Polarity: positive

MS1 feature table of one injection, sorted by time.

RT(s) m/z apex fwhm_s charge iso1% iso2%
751 288.624 1.5e1 5 - - -
752 289.629 2.0e1 5 - - -
752 111.524 3.8e1 42 - - -
752 143.965 3.6e1 8 - - -
752 113.017 2.5e1 13 - - -
752 621.222 1.5e1 7 - - -
753 158.003 2.4e1 22 - - -
753 289.623 2.9e1 3 - - -
754 149.026 4.9e1 4 - - -
756 301.131 3.6e1 3 - - -
756 140.997 2.3e1 3 - - -
757 149.023 4.5e1 3 - - -
757 128.955 1.8e1 7 - - -
757 223.982 1.5e1 3 - - -
758 111.523 3.9e1 10 - - -
758 145.951 1.6e1 5 - - -
758 139.989 5.4e1 11 - - -
759 141.981 4.0e1 4 - - -
760 241.880 1.8e1 5 - - -
760 243.878 1.6e1 6 - - -
761 184.985 4.9e1 9 - - -
761 186.974 2.1e1 5 - - -
763 141.959 1.9e1 3 - - -
764 546.282 4.4e1 4 - - -
764 182.972 3.7e1 4 - - -
764 139.990 5.4e1 10 - - -
765 223.988 1.7e1 7 - - -
766 143.962 4.1e1 6 - - -
766 622.332 4.1e1 4 - - -
766 113.968 2.7e1 16 - - -
766 115.971 3.2e1 5 - - -
767 184.982 4.5e1 8 - - -
767 137.970 1.7e1 6 - - -
768 182.967 2.6e1 4 - - -
768 141.985 2.6e1 3 - - -
768 115.965 2.3e1 5 - - -
769 243.879 1.7e1 4 - - -
769 142.990 1.7e1 4 - - -
769 429.291 1.6e1 4 - - -
769 165.989 1.5e1 10 - - -
770 128.960 2.1e1 3 - - -
771 141.990 2.4e1 3 - - -
772 489.231 6.4e1 9 - - -
772 335.246 5.2e1 9 - - -
772 115.968 2.7e1 16 - - -
773 182.960 3.7e1 3 - - -
773 563.161 2.9e1 8 - - -
773 529.219 2.5e1 7 - - -
773 548.342 2.5e1 3 - - -
774 473.235 3.3e1 6 - - -
774 241.874 1.8e1 3 - - -
774 243.878 2.3e1 5 - - -
775 548.323 2.7e1 4 - - -
775 567.163 1.8e1 6 - - -
775 158.962 3.5e1 4 - - -
776 531.233 6.5e1 10 1 32 -
776 140.997 3.3e1 26 - - -
776 186.976 2.5e1 4 - - -
776 110.024 2.2e1 5 - - -
777 509.253 9.0e1 10 - - -
777 101.073 1.6e1 16 - - -
777 473.238 3.0e1 4 - - -
778 581.281 2.5e1 4 - - -
778 112.520 2.5e1 16 - - -
779 503.240 5.0e1 6 1 43 -
779 334.300 3.2e1 6 - - -
779 812.387 1.6e1 3 - - -
779 580.291 6.0e1 6 - - -
779 111.524 4.4e1 17 - - -
779 340.341 3.4e1 3 - - -
779 141.958 3.1e1 15 - - -
779 649.354 1.8e1 3 - - -
780 510.321 7.6e1 3 - - -
780 110.021 2.3e1 14 - - -
781 855.455 3.4e1 5 - - -
781 722.448 1.5e1 5 - - -
781 926.356 5.0e1 9 - - -
781 623.336 3.9e1 6 - - -
781 929.371 3.5e1 10 - - -
781 856.440 2.4e1 4 - - -
781 695.393 1.9e1 3 - - -
782 898.408 4.8e1 6 - - -
782 829.386 4.2e1 6 - - -
782 928.351 2.8e1 8 - - -
782 968.359 1.8e1 4 - - -
782 271.072 7.2e1 5 - - -
782 303.673 6.4e1 6 2 38 -
782 182.965 3.5e1 14 - - -
782 336.250 3.1e1 5 - - -
782 158.965 2.6e1 11 - - -
782 649.338 1.9e1 4 - - -
783 466.691 6.1e1 9 1 35 -
783 464.186 4.9e1 8 2 65 -
783 1029.269 2.4e1 4 - - -
783 271.182 3.8e1 4 - - -
785 111.523 4.2e1 9 - - -
785 186.972 3.2e1 7 - - -
786 145.955 2.2e1 11 - - -
786 464.195 4.7e1 5 - - -
786 467.191 3.6e1 4 - - -
786 1031.272 1.9e1 6 1 37 -
786 1029.291 1.9e1 4 - - -
786 856.432 1.9e1 5 - - -
786 128.957 1.8e1 4 - - -
786 931.336 1.6e1 4 - - -
787 930.374 2.0e1 5 - - -
787 667.352 1.8e1 4 - - -
787 241.880 1.5e1 7 - - -
787 335.243 6.0e1 5 1 24 -
787 903.384 4.2e1 7 - - -
787 900.384 2.3e1 3 - - -
787 976.349 2.2e1 4 - - -
788 271.179 5.8e1 4 - - -
788 892.482 5.2e1 5 - - -
788 596.259 4.4e1 7 - - -
788 855.441 3.5e1 11 - - -
788 829.363 2.5e1 4 - - -
788 903.919 1.9e1 4 - - -
788 513.356 1.7e1 4 - - -
788 466.684 5.8e1 9 - - -
788 141.988 4.2e1 9 - - -
788 898.420 3.5e1 5 - - -
788 590.393 1.8e1 5 - - -
788 492.137 1.7e1 6 2 41 -
789 353.248 5.7e1 6 - - -
789 337.136 1.5e1 3 - - -
791 112.522 2.9e1 9 - - -
791 223.988 1.7e1 5 - - -
792 113.020 2.7e1 28 - - -
792 141.980 4.5e1 4 - - -
792 243.877 2.3e1 5 - - -
793 158.963 2.3e1 4 - - -
793 340.342 2.0e1 4 - - -
793 142.990 1.6e1 10 - - -
793 457.206 6.9e1 10 - - -
793 241.875 1.9e1 4 - - -
794 491.144 5.3e1 11 - - -
794 458.202 1.6e1 5 - - -
794 435.227 5.8e1 11 - - -
794 111.525 4.6e1 9 - - -
795 417.217 8.8e1 10 - - -
795 338.263 5.8e1 7 - - -
796 223.984 2.0e1 5 - - -
796 869.422 1.7e1 5 - - -
798 241.879 2.4e1 7 - - -
798 139.990 7.1e1 45 - - -
798 515.290 2.9e1 5 - - -
799 143.963 4.7e1 31 - - -
799 115.970 3.1e1 15 - - -
801 141.000 3.4e1 9 - - -
801 435.220 2.9e1 3 - - -
801 145.951 2.1e1 4 - - -
802 261.211 5.5e1 5 - - -
802 186.979 3.1e1 11 - - -
802 165.991 1.9e1 5 - - -
803 457.202 2.6e1 14 - - -
803 113.967 1.8e1 17 - - -
803 261.215 5.0e1 4 - - -
803 141.987 3.6e1 3 - - -
803 145.957 2.6e1 9 - - -
804 186.974 2.6e1 6 - - -
804 110.023 2.4e1 18 - - -
804 263.232 2.2e1 3 - - -
805 158.961 2.2e1 5 - - -
805 457.212 2.1e1 4 - - -
805 336.309 4.5e1 5 - - -
806 182.965 3.5e1 13 - - -
806 617.360 1.7e1 6 - - -
806 101.078 2.2e1 6 - - -
806 100.015 1.5e1 11 - - -
807 243.877 3.0e1 6 - - -
807 141.982 2.9e1 5 - - -
807 435.216 1.7e1 7 - - -
808 101.076 1.6e1 4 - - -
808 616.364 3.1e1 18 - - -
808 113.018 2.6e1 17 - - -
809 271.084 1.9e1 4 - - -
809 555.259 1.8e1 3 - - -
809 524.326 3.9e1 5 - - -
809 536.160 2.6e1 5 - - -
809 165.988 1.9e1 8 - - -
810 115.968 2.8e1 15 - - -
810 467.238 2.2e1 4 - - -
811 991.462 4.8e1 7 - - -
811 537.163 3.7e1 3 - - -
811 634.358 1.5e1 3 - - -
812 531.230 7.6e1 7 - - -
812 111.524 5.7e1 33 - - -
812 893.409 4.5e1 7 1 57 -
812 565.159 3.6e1 8 - - -
812 578.156 3.1e1 6 - - -
812 917.433 2.1e1 6 - - -
812 300.966 1.9e1 9 - - -
812 641.063 1.5e1 4 - - -
812 302.970 7.1e1 5 - - -
812 243.882 2.4e1 5 - - -
813 992.471 2.8e1 6 - - -
813 530.356 1.8e1 7 - - -
813 270.085 7.2e1 13 - - -
813 141.988 3.1e1 7 - - -
814 541.151 6.8e1 11 1 30 -
814 633.374 3.7e1 6 - - -
814 888.446 2.5e1 3 - - -
814 1013.460 2.0e1 6 - - -
814 600.376 1.8e1 3 - - -
814 291.104 1.6e1 6 - - -
814 529.346 3.9e1 3 - - -
814 304.963 3.5e1 6 - - -
814 578.144 3.3e1 4 - - -
814 987.443 3.0e1 4 - - -
814 271.080 2.9e1 5 - - -
815 615.357 6.5e1 10 - - -
815 464.178 1.8e1 3 - - -
815 141.980 3.6e1 6 - - -
815 140.996 2.8e1 2 - - -
815 467.252 2.4e1 5 - - -
815 291.592 2.2e1 3 - - -
816 540.155 4.1e1 8 - - -
817 271.086 2.8e1 3 - - -
818 578.155 2.8e1 4 - - -
819 271.090 2.3e1 6 - - -
819 529.349 1.5e1 5 - - -
819 223.988 2.0e1 6 - - -
819 245.227 1.5e1 3 - - -
820 493.122 1.8e1 6 - - -
820 101.078 1.7e1 4 - - -
820 158.960 1.7e1 3 - - -
820 263.229 5.3e1 9 - - -
820 112.521 3.0e1 27 - - -
821 435.231 3.3e1 4 - - -
822 184.984 5.4e1 26 - - -
822 241.883 1.6e1 6 - - -
823 333.122 4.5e1 4 - - -
823 259.189 2.1e1 4 - - -
823 277.209 7.9e1 6 - - -
823 457.208 4.4e1 12 - - -
824 491.146 3.3e1 8 - - -
824 263.227 5.2e1 12 - - -
825 243.877 3.4e1 16 - - -
826 284.905 2.1e1 3 - - -
826 245.877 2.1e1 5 - - -
826 545.348 7.4e1 5 - - -
826 747.375 5.5e1 4 - - -
826 781.296 2.2e1 3 - - -
827 564.359 1.8e1 4 - - -
827 725.387 1.5e1 5 - - -
827 742.437 2.9e1 6 - - -
827 100.016 1.7e1 15 - - -
828 112.519 2.5e1 5 - - -
828 115.970 2.3e1 6 - - -
828 142.993 2.1e1 6 - - -
830 113.018 3.5e1 30 - - -
830 110.020 1.8e1 12 - - -
830 113.970 1.7e1 7 - - -
831 747.366 3.5e1 4 - - -
832 337.258 5.2e1 8 - - -
832 563.349 2.7e1 3 - - -
832 145.957 2.0e1 10 - - -
833 141.958 1.7e1 5 - - -
833 341.244 1.5e1 2 - - -
834 223.983 2.6e1 6 - - -
835 145.956 2.3e1 9 - - -
835 457.207 2.8e1 18 - - -
835 165.988 2.0e1 20 - - -
836 284.899 2.1e1 7 - - -
836 256.903 1.5e1 4 - - -
837 110.022 2.1e1 10 - - -
837 100.016 1.7e1 7 - - -
838 115.969 3.4e1 21 - - -
838 112.521 3.3e1 46 - - -
839 897.434 2.2e1 5 - - -
839 571.424 1.9e1 11 - - -
839 600.380 8.4e1 5 - - -
839 599.371 8.0e1 5 - - -
839 143.963 7.2e1 31 - - -
839 633.365 6.1e1 6 1 45 -
839 615.360 5.8e1 7 - - -
839 140.996 4.4e1 20 - - -
839 182.964 3.6e1 11 - - -
840 617.377 7.1e1 5 1 49 -
840 245.874 2.0e1 6 - - -
840 616.363 5.1e1 5 - - -
840 550.344 3.7e1 4 - - -
840 117.961 1.7e1 8 - - -
840 665.349 1.5e1 3 - - -
842 243.880 4.4e1 11 - - -
843 158.963 2.1e1 4 - - -
843 110.020 1.5e1 6 - - -
844 223.986 2.1e1 13 - - -
844 485.081 3.0e1 3 - - -
844 245.221 2.8e1 5 - - -
845 355.271 4.6e1 7 - - -
845 145.961 2.5e1 7 - - -
845 338.256 1.6e1 3 - - -
846 140.995 3.4e1 5 - - -
846 112.524 2.5e1 6 - - -
846 264.231 2.4e1 5 - - -
847 417.227 4.4e1 3 - - -
847 141.983 4.2e1 9 - - -
847 397.359 2.7e1 3 - - -
847 101.074 2.3e1 8 - - -
848 182.958 3.5e1 10 - - -
848 243.878 4.5e1 6 - - -
848 339.132 4.4e1 4 - - -
848 223.164 3.6e1 5 - - -
848 195.132 2.1e1 5 - - -
848 179.142 2.0e1 3 - - -
849 610.326 6.5e1 4 - - -
849 599.364 6.2e1 6 - - -
849 109.105 3.9e1 5 - - -
849 137.134 2.2e1 3 - - -
849 186.980 1.8e1 4 - - -
849 602.372 1.7e1 3 - - -
849 567.314 1.6e1 6 - - -
849 616.367 6.6e1 7 - - -
849 655.355 5.8e1 4 - - -
849 332.135 5.0e1 5 - - -
849 309.093 3.8e1 4 - - -
849 235.163 3.7e1 4 - - -
849 320.249 3.3e1 4 - - -
849 639.354 3.3e1 5 - - -
849 225.041 2.8e1 4 - - -
849 435.052 2.6e1 2 - - -
849 237.180 1.7e1 4 - - -
850 655.345 5.3e1 4 - - -
851 182.961 2.6e1 3 - - -
852 507.330 2.2e1 6 - - -
852 869.242 3.6e1 3 - - -
852 672.368 1.8e1 3 - - -
853 768.326 7.1e1 9 - - -
853 765.328 6.6e1 7 1 68 -
853 691.347 5.8e1 5 1 51 -
853 1438.814 5.4e1 4 1 83 -
853 754.445 3.8e1 3 - - -
853 650.357 3.3e1 4 - - -
853 1578.641 3.0e1 6 1 100 50
853 696.390 2.6e1 4 - - -
853 832.231 2.6e1 5 - - -
853 179.139 2.1e1 4 - - -
853 814.335 7.7e1 8 - - -
853 764.328 6.4e1 8 - - -
853 1449.761 5.9e1 5 2 145 -
853 798.476 5.9e1 6 - - -
853 867.236 5.6e1 4 - - -
853 816.329 5.4e1 8 - - -
853 425.268 4.7e1 6 - - -
853 1477.704 4.5e1 7 - - -
853 702.372 4.3e1 6 - - -
853 651.361 3.3e1 4 - - -
853 1452.255 3.2e1 3 - - -
853 631.347 2.4e1 3 - - -
853 1123.534 2.3e1 3 - - -
853 753.380 1.8e1 5 - - -
853 490.334 1.5e1 3 - - -
854 253.170 4.3e1 6 - - -
854 750.377 3.9e1 4 - - -
854 661.294 3.7e1 3 - - -
854 800.449 1.5e1 4 - - -
854 649.352 7.4e1 6 - - -
854 691.358 6.5e1 5 - - -
854 701.315 4.1e1 6 - - -
854 387.173 2.5e1 6 - - -
854 1577.623 1.9e1 6 - - -
855 385.672 9.0e1 8 2 60 -
855 113.020 2.9e1 11 - - -
855 1146.621 2.5e1 3 - - -
855 768.841 1.8e1 6 - - -
856 569.297 2.4e1 6 - - -
856 1215.613 4.6e1 4 1 100 -
856 770.321 2.9e1 5 - - -
856 779.394 2.8e1 7 - - -
856 631.359 2.6e1 4 - - -
856 817.317 2.6e1 4 - - -
856 1094.069 2.3e1 3 - - -
856 383.670 1.8e1 4 - - -
857 513.359 7.0e1 7 - - -
857 269.165 5.1e1 5 - - -
857 352.306 5.0e1 4 - - -
857 831.220 3.7e1 4 - - -
857 616.784 2.5e1 5 - - -
857 771.299 2.1e1 5 - - -
857 651.350 1.7e1 3 - - -
857 509.132 1.5e1 4 - - -
857 1251.548 8.2e1 5 1 55 47
857 335.138 6.9e1 5 - - -
857 561.788 5.7e1 4 2 84 -
857 754.444 4.1e1 3 - - -
857 354.258 3.6e1 6 - - -
857 1478.705 3.4e1 3 - - -
857 624.281 3.0e1 5 - - -
857 181.122 2.8e1 5 - - -
857 654.374 2.5e1 5 - - -
858 338.264 4.2e1 4 - - -
858 574.353 3.8e1 4 - - -
858 642.403 2.2e1 4 - - -
858 317.201 6.4e1 4 - - -
858 598.357 5.9e1 5 - - -
858 245.219 5.7e1 5 - - -
858 655.357 4.8e1 3 - - -
858 167.105 3.8e1 4 - - -
